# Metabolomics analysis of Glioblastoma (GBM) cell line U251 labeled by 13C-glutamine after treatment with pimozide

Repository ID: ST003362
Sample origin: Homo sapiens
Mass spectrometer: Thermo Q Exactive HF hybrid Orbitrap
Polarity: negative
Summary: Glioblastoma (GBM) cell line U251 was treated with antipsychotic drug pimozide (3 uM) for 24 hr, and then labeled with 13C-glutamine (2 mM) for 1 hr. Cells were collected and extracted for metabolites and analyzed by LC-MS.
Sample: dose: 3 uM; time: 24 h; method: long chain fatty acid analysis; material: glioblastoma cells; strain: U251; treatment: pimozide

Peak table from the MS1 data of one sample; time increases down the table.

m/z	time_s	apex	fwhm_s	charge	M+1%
204.904	302	6.6e5	3	-	-
742.540	302	6.1e5	1	1	45
744.553	302	4.5e5	1	1	42
202.904	302	4.5e5	2	-	-
201.905	302	4.5e5	2	-	-
794.573	302	2.8e5	1	1	46
518.181	302	2.7e5	1	-	-
203.905	302	2.7e5	2	-	-
200.904	302	2.5e5	2	-	-
766.540	302	2.4e5	1	-	-
768.558	302	2.0e5	1	-	-
245.984	302	1.9e5	1	-	-
716.523	302	1.7e5	1	-	-
231.968	302	1.5e5	2	-	-
300.964	302	1.4e5	1	-	-
297.244	302	8.6e4	1	-	-
792.556	303	1.2e5	1	-	-
286.947	303	1.5e5	1	-	-
208.931	303	1.4e5	1	-	-
325.185	303	1.3e5	1	-	-
412.934	303	1.2e5	1	-	-
364.892	303	1.2e5	1	-	-
340.894	303	1.1e5	1	-	-
366.925	303	1.1e5	1	-	-
738.344	303	1.0e5	1	-	-
370.882	303	1.0e5	1	-	-
213.056	303	1.0e5	1	-	-
230.980	303	1.0e5	1	-	-
288.948	303	8.7e4	1	-	-
380.907	303	6.4e5	1	-	-
396.919	303	5.5e5	1	-	-
382.903	303	5.0e5	1	-	-
201.958	303	5.0e5	4	-	-
202.988	303	4.5e5	2	-	-
281.248	303	4.3e5	2	1	19
198.906	303	3.9e5	2	-	-
217.003	303	3.9e5	2	-	-
622.168	303	3.5e5	2	-	-
222.956	303	3.4e5	1	-	-
408.937	303	2.9e5	1	-	-
